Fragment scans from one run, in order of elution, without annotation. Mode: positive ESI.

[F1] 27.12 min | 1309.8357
184.1060	24
186.1461	16
216.1900	5
264.1601	100
384.0410	5
402.2630	6
461.7310	12
492.3770	7
507.5910	7
535.3960	5
561.2400	6
584.7720	26
586.7571	11
589.0110	6
601.5560	17
602.4631	38
603.0150	15
746.2640	6
752.2060	10
764.7110	10
770.0370	5
773.9091	12
783.4750	6
807.2840	7
827.8190	6
870.6090	12
1061.8060	9
1291.7980	11

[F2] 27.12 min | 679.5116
94.9760	12
104.0941	31
121.0821	5
184.0820	100
185.0760	33
240.9531	5
284.3020	8
291.2240	6
308.3531	6
341.0551	6
384.0050	8
418.4810	5
423.1380	9
452.2870	8
455.0701	8
488.0050	6
500.6800	6
511.3580	13
514.3240	6
549.3870	13
552.1870	7
552.5670	7
567.1010	5
567.4800	10
622.4040	12
661.2510	17
661.5920	67
662.6380	18

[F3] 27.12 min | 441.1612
56.9631	11
82.9680	5
95.0780	5
99.0441	88
135.0570	6
149.1851	4
153.0760	4
158.8701	5
159.1910	6
265.1441	6
315.1870	6
327.0410	5
328.1300	40
329.0610	44
352.0551	15
356.8750	8
381.3590	12
384.1770	25
385.1550	100

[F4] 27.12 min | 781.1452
86.0721	16
146.8920	25
184.0820	100
184.9810	15
576.4930	14
597.4330	5
598.6021	47
722.5540	28

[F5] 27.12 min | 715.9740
184.2200	8
337.2160	8
356.8810	16
382.9451	9
384.8720	69
396.8960	11
399.7150	39
400.6750	18
424.7881	8
425.8040	11
426.7370	53
427.0820	24
441.7960	35
468.6920	38
469.0510	36
472.7090	9
483.9510	47
494.7910	8
510.8340	100
514.7731	51
515.9301	13
536.9230	17
542.9170	19
563.9300	31
565.0161	15
578.8521	78
591.8970	39
605.9830	54

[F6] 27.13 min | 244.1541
54.9641	70
58.0660	5
70.9450	4
72.9970	32
81.0690	5
83.0510	100
84.9310	5
97.0350	7
111.9551	9
140.9441	5
149.1200	6
159.9261	30
162.1870	6
169.9520	7
187.9330	8
197.9480	5
215.9210	10
226.0540	11

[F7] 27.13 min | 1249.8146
103.9430	33
121.1370	12
146.8361	21
184.0360	58
262.0580	100
278.8740	19
292.0630	22
366.1641	14
502.5780	22
506.3390	14
506.6830	17
519.8970	33
540.4891	13
545.1910	22
545.6910	26
586.9420	23
587.8000	31
588.2360	15
598.5850	16
600.6501	16
605.4120	16
616.6241	35
623.0790	13
625.5750	40
641.5830	16
724.8650	15
741.2941	15
759.3871	15

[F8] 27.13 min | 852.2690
73.0651	20
91.0170	19
92.0410	11
184.1431	73
185.0831	18
222.9380	13
284.8851	22
287.0571	18
299.0620	16
300.2520	14
301.0380	26
354.9780	40
356.0301	32
357.1030	100
357.9711	17
358.4001	17
359.0341	43
359.6660	12
360.0060	11
360.8490	29
361.9231	14
362.8180	11
372.6720	11
417.0291	11
432.3681	14
502.2220	14
669.5861	23
793.5870	13

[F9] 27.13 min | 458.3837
57.0511	11
70.9510	11
81.0420	4
85.1000	15
97.0291	5
109.0671	17
121.0730	5
127.1480	91
139.1270	7
152.9660	12
165.0350	11
181.0590	41
185.0150	20
188.9760	6
198.7670	7
199.1180	17
203.0541	44
209.1370	8
238.9761	7
247.2071	6
288.1840	5
308.2590	100
309.0551	5
314.9250	9
315.3031	8
316.2730	5
357.8470	5
402.2581	21

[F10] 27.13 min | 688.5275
69.0631	14
82.9800	9
89.1020	9
94.9600	13
97.0201	13
110.9760	11
135.1371	15
183.9640	39
299.0521	19
301.2230	9
311.2090	95
313.2621	23
325.2330	100
339.4091	85
350.2660	12
360.9900	9
363.1130	9
364.1890	19
376.3060	9
378.2230	10
390.3770	10
429.2380	17
524.3760	17
525.4891	24
576.4280	15
632.4070	24
653.4880	16
670.3051	9

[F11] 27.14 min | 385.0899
73.0210	14
91.0321	13
99.0460	8
102.1080	5
148.9740	19
167.0710	17
221.0930	43
225.0721	100
227.0101	17
239.0600	43
281.0170	5
295.1310	14
299.0520	26
327.9980	4
329.0970	14
356.7180	34

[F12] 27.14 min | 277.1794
57.0070	79
58.0250	22
59.9090	56
71.0851	14
95.0530	26
104.9560	27
107.0750	14
120.0250	21
129.0400	17
137.0751	26
141.0040	12
148.0510	12
156.8281	11
157.8700	16
158.2060	18
159.0780	11
160.0550	29
161.0370	12
161.9471	17
165.0220	22
178.0911	14
189.1081	16
194.0070	22
218.9741	30
221.0140	71
221.9320	62
236.1040	100
259.9930	11

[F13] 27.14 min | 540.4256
89.0840	6
102.1010	4
123.1020	15
133.0090	5
184.1520	6
283.2120	14
284.3481	7
301.1220	6
340.3370	100
476.2761	4
487.3811	6
522.4691	4

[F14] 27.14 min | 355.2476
56.9930	16
73.0150	76
83.0861	5
85.0310	4
91.0991	69
95.1261	6
121.0880	4
123.0340	4
149.0670	4
150.9700	4
197.0590	5
231.0570	4
249.1310	16
267.1371	8
269.0010	19
277.0560	5
285.0161	100
337.1020	4

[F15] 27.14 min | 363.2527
56.9701	54
81.0800	6
85.0381	4
121.1500	4
123.1180	8
133.0471	5
135.0510	6
143.0160	6
149.0121	100
151.0401	5
194.9380	4
250.9770	58
307.1390	39

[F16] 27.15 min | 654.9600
239.0560	10
284.2841	12
357.2120	12
358.8310	15
386.8531	51
401.7450	21
402.7361	17
428.2910	12
428.6560	34
429.0511	21
470.8270	46
471.3720	10
485.0511	26
485.5210	11
503.7661	17
510.9820	17
512.6890	26
513.0150	34
516.6791	11
526.0170	23
526.9020	14
527.7961	21
528.3290	10
554.9891	100
559.8791	16
582.2720	14
586.7560	18
587.0840	17

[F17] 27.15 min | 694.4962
146.9320	6
184.0880	24
186.0711	5
313.1721	4
341.1750	5
402.3740	5
495.2531	83
551.4010	100
570.1390	4
570.5170	55
571.0041	7
607.3701	96
663.4460	55
663.8741	5
676.5721	4

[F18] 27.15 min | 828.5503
86.1230	14
124.9551	4
146.9261	15
184.0831	100
185.1280	5
623.5390	12
645.5071	91
769.5831	28

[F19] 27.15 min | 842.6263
71.0230	5
146.9810	22
184.0900	74
185.0410	8
638.5811	9
659.4061	5
659.7210	5
660.6010	62
783.6251	7
784.6100	100

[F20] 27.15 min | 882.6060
80.9860	6
82.9950	5
104.1220	16
174.9581	5
184.0771	32
199.0980	7
267.9030	10
282.8100	5
284.0300	12
305.9281	100
307.9200	9
310.0930	6
502.4400	8
506.1870	11
529.2780	9
597.1730	5
598.3741	6
604.6200	5
605.5360	57
608.4730	10
609.6620	9
665.3990	8
677.6760	6
699.5090	26
737.3301	9
758.7060	6
850.4250	9
865.5610	8

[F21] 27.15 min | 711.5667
95.0560	7
109.0711	5
111.1050	5
139.0311	7
184.1030	42
227.1600	6
264.2511	10
265.0920	6
298.1420	8
355.0731	6
382.8390	11
424.7650	13
425.3280	7
442.0260	6
466.8800	12
508.7451	10
512.8280	13
550.2650	6
570.6180	15
571.5780	16
571.9620	8
572.5240	100
572.9951	14
576.9200	7
603.9901	20
617.5500	6
654.4870	11
695.6210	8

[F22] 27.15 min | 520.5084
86.0010	5
184.0231	100
264.2170	38
282.3520	5
502.3990	12

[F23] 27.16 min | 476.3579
73.0011	13
91.1130	12
148.9930	49
166.9771	49
221.1051	71
225.0310	90
227.0660	13
239.1060	100
281.0920	14
284.9771	5
295.1500	74
298.9950	84
312.9830	10
355.0240	12
369.1021	69
381.2460	21

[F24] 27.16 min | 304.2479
54.9460	6
56.9640	5
69.0171	44
71.0870	8
72.9050	4
83.0391	7
91.0040	5
93.0810	4
95.0260	4
98.9740	11
100.9960	5
111.1330	100
113.1260	19
123.1581	5
165.1430	6
199.0351	10
213.0570	4
215.0251	7
286.2470	6

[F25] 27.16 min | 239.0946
56.9510	40
58.0130	14
68.9850	20
69.9671	14
72.9590	45
73.9421	30
84.0050	14
87.9370	16
89.1010	32
91.0071	38
95.0261	34
97.0670	10
102.8560	19
109.1470	19
112.0000	12
122.0910	9
123.9670	17
132.1730	10
138.9340	27
142.0760	41
152.1800	10
158.1770	42
167.8380	11
184.1130	11
195.1690	19
198.1130	18
212.0660	27
222.0660	100

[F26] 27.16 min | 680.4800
264.2531	10
495.3410	6
496.3000	44
497.3770	55
551.2540	5
552.2720	37
553.3430	87
608.5181	16
608.9020	4
609.4840	100
665.4460	46

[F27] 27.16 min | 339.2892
55.0150	37
56.9670	96
67.0240	27
69.0070	100
71.0341	39
78.9751	16
81.0270	58
83.0351	73
84.0530	19
85.0561	21
93.0190	27
96.0960	13
97.0411	82
98.0420	10
107.0660	18
109.0921	37
111.1370	49
114.0591	11
121.0560	42
123.1341	11
125.1130	11
135.1000	42
136.1560	16
139.1561	11
149.1070	20
153.0450	11
283.1140	44
322.3830	27

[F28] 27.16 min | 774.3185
147.0020	6
184.0721	29
185.1010	7
314.3160	25
316.3600	100
387.3911	9
593.5380	9
717.5731	5

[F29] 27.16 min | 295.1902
57.0211	5
72.9710	20
90.9850	22
225.0901	100
227.0700	15

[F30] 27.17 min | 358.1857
54.9011	5
73.0290	4
99.0470	100
100.0171	39
226.0480	5
270.1841	14
340.9790	5

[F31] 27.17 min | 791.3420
86.0810	5
184.0661	100
185.0831	13
314.3611	15
315.3091	54
316.3380	46
652.6460	11
734.5831	5
776.3880	22

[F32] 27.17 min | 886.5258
86.1110	30
101.9681	15
183.8341	11
184.1710	80
267.9861	100
283.8250	25
284.1430	26
321.9710	21
339.2510	7
363.2570	7
443.1370	6
447.1971	12
501.1790	11
504.5480	9
507.0431	8
513.3771	8
518.5840	14
530.4580	7
534.2321	7
590.2661	11
603.4440	20
603.9041	15
604.5890	7
685.6851	11
703.6071	31
759.3671	20
770.5170	10
818.8430	6

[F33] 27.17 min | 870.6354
81.0300	5
104.0890	7
146.9541	8
184.0551	100
294.0010	5
506.3751	4
560.2620	5
586.1810	5
603.6061	6
687.5820	16
811.5730	5

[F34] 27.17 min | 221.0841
44.9370	5
73.0260	25
75.0230	10
91.0571	25
93.0510	11
95.0861	4
107.1010	4
121.0120	5
148.9910	100
177.1000	5
205.1370	5
208.9630	12

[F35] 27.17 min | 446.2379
56.9801	8
72.9400	25
73.8921	5
81.0170	4
90.9840	19
92.0600	5
99.0810	100
123.1540	6
139.1560	6
149.0401	20
149.9100	9
167.0480	11
167.9281	6
185.0350	6
186.0060	7
202.9290	12
204.1460	25
205.1670	8
208.9510	5
222.0530	5
225.0430	8
240.1301	7
325.9011	7
334.8851	5
340.8910	6
341.9741	10
358.9990	18
359.9571	77

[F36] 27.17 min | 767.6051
86.1081	6
184.0110	100
341.3380	14
627.5400	26

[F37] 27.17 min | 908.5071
86.0870	6
104.1220	19
167.0621	5
183.8340	5
225.0760	6
232.9470	5
246.9350	7
281.8010	5
284.9240	9
289.8940	4
298.9980	7
306.0230	100
341.3300	5
355.1030	15
357.0610	6
428.8400	4
465.2800	5
506.3491	5
526.3190	6
588.2360	4
592.4370	4
603.6321	10
631.6251	15
639.5380	7
763.2791	6
782.8730	5
862.8171	4

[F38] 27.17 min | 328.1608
56.9860	12
72.9950	7
85.0960	7
91.0560	8
95.0080	6
98.9770	24
110.9770	6
153.0000	15
154.0860	12
172.0660	4
202.0830	4
221.0750	61
225.0190	27
227.0101	5
229.0821	12
230.0900	9
233.0670	19
234.0560	34
239.1140	100
250.9551	13
252.0340	15
310.0300	10

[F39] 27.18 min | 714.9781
121.0090	30
284.8631	15
355.7490	43
371.0240	20
383.7070	95
398.8770	24
424.7201	14
425.7370	96
439.6671	17
440.7531	39
467.7540	74
482.7080	32
483.1390	26
494.9120	34
509.0090	16
509.8651	100
510.2541	18
513.9171	41
514.9860	15
520.8120	17
535.8420	21
541.8651	46
563.9640	36
577.5211	21
577.9680	47
590.7141	22
604.8250	49
605.1900	46

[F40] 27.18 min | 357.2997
56.9600	41
71.0330	14
73.0571	79
74.0621	20
75.0460	23
83.0300	27
85.0440	19
91.0810	82
92.9400	31
95.1140	20
99.0370	16
107.0070	13
109.1121	19
111.0220	19
120.9790	22
125.0530	14
135.0910	26
137.1830	17
177.0610	14
265.1151	15
270.9221	20
283.0101	14
283.3350	15
284.9380	22
287.0060	100
310.9360	19
324.9250	16
339.1830	26

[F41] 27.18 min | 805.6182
86.0871	16
142.0210	4
146.9440	21
184.1440	72
185.1270	11
495.2700	14
496.3560	18
551.3220	9
552.3680	21
600.4460	5
607.4000	9
608.3600	21
621.5511	8
622.5880	100
664.4841	8
746.5831	40
805.6301	23

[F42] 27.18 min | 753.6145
86.0820	4
184.0520	100
185.0000	29
186.0161	11
570.6151	10

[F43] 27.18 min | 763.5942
86.1090	5
184.1051	100
185.0650	36
186.0511	26

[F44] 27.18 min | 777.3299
184.0641	15
185.0860	5
314.3430	25
315.3040	45
316.3250	100
317.3200	77
387.2701	5
388.3160	6
760.3491	63

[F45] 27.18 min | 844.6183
83.0810	7
86.0850	22
97.1090	9
146.9841	24
184.1001	32
264.2680	5
639.6710	26
661.6360	65
785.6091	100

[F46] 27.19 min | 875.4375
85.0111	8
102.0770	100
184.0210	63
185.0070	18
186.0951	10
692.4041	6
816.5060	5

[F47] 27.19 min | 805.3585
146.9630	15
184.0500	62
185.0640	12
314.3200	5
495.3750	11
496.2671	16
551.3051	8
552.2761	20
600.5500	8
607.4130	6
608.4590	18
621.4830	6
622.5181	100
664.4980	8
746.5471	45

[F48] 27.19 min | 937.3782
83.9020	12
104.0480	12
146.8851	12
163.9650	83
183.9390	26
231.8830	18
267.3200	16
281.1910	16
324.1250	21
325.3610	35
329.0351	29
353.1510	16
392.2630	38
393.2210	61
395.2251	33
506.5520	40
523.8930	11
585.7410	13
603.3080	17
625.4640	15
662.3920	17
669.6230	22
670.0790	18
671.2900	14
694.3930	12
734.9050	12
796.3530	100
895.3550	14

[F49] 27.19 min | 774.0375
85.9130	5
104.9120	5
314.0510	44
314.6840	100

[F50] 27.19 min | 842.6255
146.9120	11
184.0181	100
637.5831	9
659.5690	39
783.6910	57

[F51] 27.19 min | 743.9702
86.1160	6
184.0741	100
185.0150	13
427.7430	6
496.8161	8
511.8730	8
538.9840	13
603.6710	4
620.7570	6
621.0950	4

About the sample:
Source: Homo sapiens
MS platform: Orbitrap Eclipse
Study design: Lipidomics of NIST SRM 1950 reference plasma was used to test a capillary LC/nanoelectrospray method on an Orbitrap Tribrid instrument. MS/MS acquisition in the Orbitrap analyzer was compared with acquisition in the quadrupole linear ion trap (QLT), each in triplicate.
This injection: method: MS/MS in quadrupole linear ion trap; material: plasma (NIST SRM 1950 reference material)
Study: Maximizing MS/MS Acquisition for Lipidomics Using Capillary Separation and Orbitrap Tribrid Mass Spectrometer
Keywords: lipidomics, nanoLC, tribrid instrument
